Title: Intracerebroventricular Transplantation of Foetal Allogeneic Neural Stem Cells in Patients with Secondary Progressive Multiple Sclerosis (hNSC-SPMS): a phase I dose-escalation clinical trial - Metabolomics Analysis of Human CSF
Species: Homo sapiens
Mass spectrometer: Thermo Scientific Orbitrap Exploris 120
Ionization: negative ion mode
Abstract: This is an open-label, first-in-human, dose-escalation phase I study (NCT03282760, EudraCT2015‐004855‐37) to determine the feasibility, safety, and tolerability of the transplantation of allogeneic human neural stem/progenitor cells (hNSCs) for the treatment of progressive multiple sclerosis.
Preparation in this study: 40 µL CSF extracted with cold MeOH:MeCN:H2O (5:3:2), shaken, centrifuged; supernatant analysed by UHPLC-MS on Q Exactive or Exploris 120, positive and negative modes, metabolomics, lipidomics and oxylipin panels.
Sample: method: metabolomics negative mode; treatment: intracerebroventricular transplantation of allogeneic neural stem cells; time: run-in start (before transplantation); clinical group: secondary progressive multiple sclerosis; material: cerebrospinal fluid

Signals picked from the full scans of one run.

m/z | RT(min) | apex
371.0658 | 3.39 | 2.8e5
677.5498 | 3.39 | 2.2e5
299.0265 | 3.39 | 1.9e5
536.3808 | 3.39 | 1.2e5
419.1512 | 3.39 | 1.1e5
441.2630 | 3.39 | 1.1e5
821.5668 | 3.39 | 7.8e4
879.1047 | 3.39 | 7.4e4
597.1005 | 3.39 | 6.1e4
255.0878 | 3.39 | 6.1e4
136.8917 | 3.40 | 1.4e6
857.0930 | 3.40 | 6.4e5
135.8948 | 3.40 | 5.1e5
512.3617 | 3.40 | 2.8e5
149.0096 | 3.40 | 2.7e5
136.8631 | 3.40 | 2.2e5
132.9002 | 3.40 | 2.0e5
631.0783 | 3.40 | 1.9e5
429.2129 | 3.40 | 1.7e5
443.2421 | 3.40 | 1.7e5
595.1552 | 3.40 | 1.6e5
520.3935 | 3.40 | 1.3e5
877.1058 | 3.40 | 1.2e5
129.0557 | 3.40 | 1.2e5
884.1125 | 3.40 | 1.1e5
241.0390 | 3.40 | 1.0e5
885.1124 | 3.40 | 1.0e5
309.1743 | 3.40 | 9.1e4
733.0647 | 3.40 | 8.6e4
366.2497 | 3.40 | 8.0e4
673.1505 | 3.40 | 7.8e4
590.3383 | 3.40 | 6.7e4
464.1134 | 3.40 | 6.2e4
275.0544 | 3.40 | 2.3e5
137.8919 | 3.40 | 1.4e5
277.0513 | 3.40 | 9.7e4
794.5287 | 3.40 | 7.4e4
68.9958 | 3.41 | 3.4e5
501.0867 | 3.41 | 9.6e4
87.0088 | 3.41 | 1.4e5
567.0886 | 3.41 | 9.6e4
650.1258 | 3.41 | 8.1e4
365.2464 | 3.41 | 3.9e5
582.1042 | 3.41 | 2.4e5
136.8632 | 3.41 | 2.2e5
509.1187 | 3.41 | 8.6e4
126.9359 | 3.41 | 6.3e4
524.0807 | 3.41 | 6.1e4
140.9861 | 3.42 | 6.2e4
750.1653 | 3.43 | 7.3e4
896.1847 | 3.43 | 1.3e6
729.1780 | 3.43 | 1.1e6
581.1040 | 3.43 | 4.6e5
269.2486 | 3.43 | 3.0e5
611.1330 | 3.43 | 2.3e5
900.1813 | 3.43 | 2.2e5
876.1592 | 3.43 | 2.0e5
818.1782 | 3.43 | 1.4e5
850.4900 | 3.43 | 6.7e4
951.1248 | 3.44 | 5.6e5
954.1235 | 3.44 | 2.4e5
93.0206 | 3.44 | 1.1e5
160.9115 | 3.44 | 7.7e4
653.0732 | 3.44 | 7.6e4
654.0888 | 3.44 | 1.3e5
135.0425 | 3.44 | 6.4e4
875.1604 | 3.45 | 5.6e5
816.1790 | 3.45 | 3.0e5
674.0974 | 3.45 | 7.1e4
877.1582 | 3.45 | 7.9e4
819.1765 | 3.45 | 7.4e4
827.1411 | 3.45 | 6.5e4
611.0971 | 3.46 | 1.1e5
953.1239 | 3.46 | 3.9e5
955.1223 | 3.46 | 1.3e5
737.1231 | 3.46 | 1.0e5
738.1236 | 3.46 | 8.9e4
874.1614 | 3.47 | 1.4e6
803.1061 | 3.47 | 9.1e5
519.1036 | 3.47 | 6.5e5
861.0743 | 3.47 | 6.2e5
815.1788 | 3.47 | 4.4e5
899.1835 | 3.47 | 3.8e5
579.1248 | 3.47 | 3.5e5
821.1160 | 3.47 | 3.0e5
857.0927 | 3.47 | 2.8e5
817.1775 | 3.47 | 2.5e5
653.0887 | 3.47 | 2.0e5
555.0805 | 3.47 | 2.0e5
565.1089 | 3.47 | 1.9e5
447.0641 | 3.47 | 1.6e5
873.1080 | 3.47 | 1.5e5
835.1329 | 3.47 | 1.4e5
731.0669 | 3.47 | 1.2e5
901.1812 | 3.47 | 1.2e5
839.1843 | 3.47 | 9.2e4
248.5817 | 3.47 | 8.0e4
613.1305 | 3.47 | 7.8e4
739.1209 | 3.47 | 7.6e4
707.0946 | 3.47 | 7.6e4
825.1415 | 3.47 | 6.9e4
366.2197 | 3.47 | 6.9e4
298.1564 | 3.47 | 6.9e4
655.0859 | 3.47 | 6.6e4
126.9050 | 3.47 | 5.6e5
872.1086 | 3.47 | 1.3e5
475.1317 | 3.47 | 1.0e5
934.1288 | 3.48 | 1.9e5
403.0923 | 3.48 | 8.8e4
931.1309 | 3.48 | 1.1e6
795.1468 | 3.48 | 7.1e5
823.1669 | 3.48 | 1.0e5
805.1759 | 3.48 | 9.6e4
878.1071 | 3.48 | 8.1e4
241.0727 | 3.48 | 7.2e4
822.1667 | 3.49 | 1.1e5
956.1216 | 3.49 | 6.2e4
136.8632 | 3.50 | 2.2e5
291.2000 | 3.50 | 7.8e4
126.9647 | 3.50 | 6.3e5
126.9050 | 3.50 | 5.7e5
116.9724 | 3.50 | 8.6e4
168.9894 | 3.51 | 7.3e4
295.2642 | 3.51 | 7.2e4
110.9758 | 3.51 | 6.3e4
299.0265 | 3.51 | 2.7e5
300.0259 | 3.52 | 7.5e4
535.4026 | 3.52 | 7.0e4
509.3619 | 3.52 | 1.1e6
793.1678 | 3.52 | 2.9e5
667.1413 | 3.52 | 2.6e5
326.1877 | 3.52 | 1.5e5
597.0994 | 3.52 | 1.1e5
248.0800 | 3.53 | 3.2e5
587.3393 | 3.53 | 8.5e4
367.2434 | 3.53 | 1.4e5
512.3618 | 3.53 | 1.3e5
705.0968 | 3.53 | 7.3e4
126.9050 | 3.54 | 5.6e5
80.9169 | 3.54 | 4.2e5
89.0244 | 3.54 | 3.3e5
225.0077 | 3.54 | 9.7e4
418.3440 | 3.54 | 6.3e4
929.1327 | 3.54 | 1.1e6
932.1308 | 3.54 | 6.4e5
956.1512 | 3.54 | 2.3e5
447.0640 | 3.54 | 2.0e5
898.1522 | 3.54 | 1.4e5
935.1266 | 3.54 | 9.6e4
293.1793 | 3.54 | 9.1e4
373.0452 | 3.55 | 2.9e5
879.0854 | 3.55 | 1.3e5
158.9118 | 3.55 | 7.7e4
781.0942 | 3.55 | 7.3e4
761.1497 | 3.55 | 3.7e5
824.1453 | 3.55 | 3.2e5
283.0316 | 3.55 | 1.7e5
881.0840 | 3.55 | 1.3e5
880.0860 | 3.55 | 1.3e5
755.2398 | 3.55 | 7.6e4
368.2656 | 3.56 | 2.2e5
789.1446 | 3.56 | 1.2e5
536.3810 | 3.56 | 8.8e4
818.1586 | 3.56 | 8.3e4
803.1600 | 3.57 | 4.7e5
805.1585 | 3.57 | 2.5e5
92.9280 | 3.57 | 6.5e4
734.1649 | 3.57 | 7.0e4
160.8679 | 3.57 | 6.9e4
497.0928 | 3.58 | 1.1e6
126.9050 | 3.58 | 5.4e5
511.3585 | 3.58 | 4.3e5
149.0096 | 3.58 | 3.7e5
500.0897 | 3.58 | 1.9e5
817.1576 | 3.58 | 8.9e4
163.0401 | 3.58 | 7.5e4
804.1608 | 3.58 | 3.3e5
136.8632 | 3.58 | 3.3e5
197.0222 | 3.58 | 7.7e4
594.3757 | 3.58 | 7.3e4
103.0401 | 3.58 | 6.1e4
74.9907 | 3.59 | 8.1e4
425.0711 | 3.59 | 7.9e4
134.8648 | 3.59 | 5.7e5
735.1632 | 3.59 | 7.6e4
732.0665 | 3.59 | 6.6e4
367.2154 | 3.59 | 6.6e4
857.0926 | 3.59 | 7.6e5
341.1740 | 3.59 | 6.7e5
498.0926 | 3.59 | 3.3e5
821.1167 | 3.59 | 2.8e5
343.1710 | 3.59 | 2.7e5
884.1125 | 3.59 | 9.2e4
759.1708 | 3.59 | 8.9e4
535.4129 | 3.59 | 7.3e4
839.0821 | 3.59 | 6.6e4
215.0328 | 3.59 | 6.5e4
373.0630 | 3.59 | 6.1e4
499.0895 | 3.60 | 5.4e5
795.1467 | 3.60 | 4.2e5
735.1442 | 3.60 | 3.8e5
371.0659 | 3.60 | 3.1e5
669.1206 | 3.60 | 2.8e5
161.9136 | 3.60 | 1.1e5
733.1647 | 3.60 | 1.1e5
579.0702 | 3.60 | 1.0e5
179.0564 | 3.60 | 7.6e4
855.1136 | 3.60 | 7.5e4
389.0763 | 3.60 | 6.3e4
822.1660 | 3.60 | 6.1e4
968.2241 | 3.60 | 1.9e5
501.0867 | 3.60 | 1.1e5
160.8681 | 3.60 | 9.0e4
160.9115 | 3.60 | 7.3e4
169.8338 | 3.60 | 7.1e4
158.8709 | 3.61 | 1.6e5
948.1999 | 3.62 | 1.4e5
138.8602 | 3.62 | 7.0e4
316.0794 | 3.62 | 7.9e4
132.8679 | 3.63 | 1.0e6
134.8661 | 3.63 | 3.4e5
127.8974 | 3.63 | 1.8e5
803.0869 | 3.63 | 6.3e5
125.9003 | 3.63 | 4.2e5
874.1064 | 3.63 | 8.0e4
123.9021 | 3.64 | 1.0e6
748.1483 | 3.64 | 7.0e5
125.8991 | 3.64 | 2.6e5
214.8593 | 3.64 | 1.9e5
342.1777 | 3.64 | 1.1e5
450.3437 | 3.64 | 6.5e4
179.0350 | 3.64 | 6.3e4
685.1517 | 3.64 | 8.7e5
667.1411 | 3.64 | 4.6e5
126.9050 | 3.64 | 4.0e5
505.0512 | 3.64 | 3.9e5
295.2643 | 3.64 | 1.9e5
443.2421 | 3.64 | 8.8e4
167.8367 | 3.64 | 7.4e4
655.1227 | 3.64 | 6.4e4
217.8539 | 3.64 | 4.3e5
523.0618 | 3.64 | 1.3e5
207.1058 | 3.64 | 1.0e5
116.9441 | 3.64 | 6.7e4
951.2340 | 3.65 | 4.9e5
842.5915 | 3.65 | 1.6e5
366.2222 | 3.65 | 1.3e5
253.2173 | 3.65 | 1.3e5
876.5060 | 3.65 | 1.2e5
163.0616 | 3.65 | 1.1e5
459.3690 | 3.65 | 1.1e5
786.1117 | 3.65 | 8.6e4
307.1943 | 3.65 | 7.0e4
806.1349 | 3.65 | 6.3e5
473.3849 | 3.65 | 5.8e5
392.3094 | 3.65 | 1.6e5
520.3934 | 3.65 | 1.4e5
836.1322 | 3.65 | 1.2e5
873.1073 | 3.65 | 1.1e5
218.8521 | 3.65 | 1.1e5
221.0668 | 3.65 | 1.1e5
284.2676 | 3.65 | 1.1e5
647.1101 | 3.65 | 8.2e4
447.0816 | 3.65 | 7.8e4
140.9862 | 3.65 | 6.4e4
861.0740 | 3.66 | 2.9e5
819.5959 | 3.66 | 1.7e5
903.5256 | 3.66 | 1.5e5
793.5789 | 3.66 | 1.4e5
449.2945 | 3.66 | 1.2e5
134.0472 | 3.66 | 1.1e5
868.6071 | 3.66 | 1.0e5
579.3571 | 3.66 | 9.1e4
261.9846 | 3.66 | 8.5e4
579.0701 | 3.66 | 8.3e4
128.0354 | 3.66 | 7.4e4
116.9052 | 3.66 | 7.1e4
115.0037 | 3.66 | 7.0e4
803.1047 | 3.66 | 4.5e5
896.1559 | 3.66 | 1.5e5
820.5637 | 3.66 | 1.3e5
306.2010 | 3.66 | 1.3e5
240.0771 | 3.66 | 1.1e5
159.9423 | 3.67 | 2.8e5
751.5472 | 3.67 | 1.2e5
468.2896 | 3.67 | 8.5e4
163.0400 | 3.67 | 8.0e4
240.0810 | 3.67 | 7.9e4
137.8919 | 3.67 | 7.9e4
171.1391 | 3.67 | 6.5e4
672.1186 | 3.67 | 8.6e5
732.0667 | 3.67 | 2.2e5
377.2903 | 3.67 | 1.5e5
594.3759 | 3.67 | 9.9e4
222.1248 | 3.67 | 9.9e4
701.5941 | 3.67 | 8.8e4
227.2018 | 3.67 | 8.2e4
731.0666 | 3.68 | 2.5e5
879.0856 | 3.68 | 1.3e6
824.1455 | 3.68 | 9.1e5
761.1498 | 3.68 | 5.3e5
857.0925 | 3.68 | 4.7e5
821.1157 | 3.68 | 4.4e5
731.1211 | 3.68 | 4.3e5
762.1502 | 3.68 | 4.2e5
599.0600 | 3.68 | 2.7e5
88.0040 | 3.68 | 2.6e5
581.1040 | 3.68 | 2.3e5
581.0496 | 3.68 | 2.2e5
830.5917 | 3.68 | 2.0e5
431.3380 | 3.68 | 1.3e5
92.0216 | 3.68 | 3.5e5
717.1052 | 3.68 | 2.8e5
653.0884 | 3.68 | 2.0e5
256.2364 | 3.68 | 1.6e5
581.1415 | 3.69 | 2.4e5
519.1040 | 3.69 | 1.1e5
156.9447 | 3.69 | 8.7e5
315.0580 | 3.69 | 5.1e5
316.0796 | 3.69 | 3.6e5
201.9574 | 3.69 | 2.6e5
721.1468 | 3.69 | 1.6e5
827.1437 | 3.69 | 1.5e5
100.9259 | 3.69 | 1.0e5
159.9393 | 3.70 | 1.4e6
299.0988 | 3.70 | 5.2e5
92.0217 | 3.70 | 4.2e5
135.8948 | 3.70 | 4.2e5
93.0189 | 3.70 | 3.4e5
783.0923 | 3.70 | 2.5e5
132.9002 | 3.70 | 2.2e5
321.0628 | 3.70 | 2.2e5
371.1384 | 3.70 | 1.3e5
150.0092 | 3.70 | 1.4e6
521.0827 | 3.70 | 3.5e5
781.0935 | 3.70 | 3.0e5
277.0514 | 3.70 | 2.0e5
82.9542 | 3.70 | 1.9e5
742.5395 | 3.70 | 1.6e5
389.0765 | 3.70 | 1.6e5
298.0464 | 3.71 | 1.3e6
74.9908 | 3.71 | 7.9e5
99.9257 | 3.71 | 6.8e5
241.0391 | 3.71 | 6.0e5
226.0616 | 3.71 | 4.5e5
800.1970 | 3.71 | 4.3e5
365.1641 | 3.71 | 3.7e5
74.9900 | 3.71 | 3.0e5
211.0464 | 3.71 | 2.8e5
576.1614 | 3.71 | 2.7e5
194.9058 | 3.71 | 2.6e5
169.0345 | 3.71 | 2.4e5
716.5237 | 3.71 | 2.3e5
846.2044 | 3.71 | 2.1e5
136.8917 | 3.71 | 9.4e5
243.0533 | 3.71 | 8.6e5
159.9425 | 3.71 | 3.2e5
166.9937 | 3.71 | 3.2e5
465.1098 | 3.71 | 2.1e5
247.0438 | 3.71 | 1.4e5
275.0543 | 3.72 | 4.9e5
317.0724 | 3.72 | 3.8e5
227.0220 | 3.72 | 2.9e5
954.1219 | 3.72 | 2.1e5
285.0653 | 3.72 | 1.9e5
160.9434 | 3.72 | 1.9e5
655.0694 | 3.72 | 1.6e5
126.9647 | 3.72 | 6.6e5
78.9189 | 3.72 | 5.4e5
93.0013 | 3.72 | 2.9e5
581.1039 | 3.72 | 1.5e5
221.0667 | 3.72 | 1.5e5
118.9328 | 3.73 | 1.2e6
802.1957 | 3.73 | 3.3e5
745.1176 | 3.73 | 2.6e5
371.0658 | 3.73 | 2.3e5
92.0254 | 3.73 | 2.2e5
173.0251 | 3.73 | 1.6e5
112.9550 | 3.73 | 1.6e5
748.1483 | 3.73 | 1.4e6
655.1227 | 3.73 | 5.0e5
641.1074 | 3.73 | 3.4e5
299.0809 | 3.73 | 3.4e5
809.1912 | 3.73 | 2.3e5
746.1177 | 3.73 | 2.0e5
523.0803 | 3.73 | 1.5e5
236.0964 | 3.73 | 1.1e5
653.0897 | 3.73 | 1.1e5
523.0620 | 3.73 | 5.2e5
882.0842 | 3.73 | 2.6e5
581.0490 | 3.73 | 1.4e5
88.0040 | 3.74 | 7.4e5
747.1349 | 3.74 | 5.5e5
299.0265 | 3.74 | 4.7e5
761.1497 | 3.74 | 4.5e5
509.0644 | 3.74 | 2.2e5
343.1710 | 3.74 | 1.9e5
731.1210 | 3.74 | 1.8e5
447.0813 | 3.74 | 1.4e5
879.0855 | 3.74 | 6.5e5
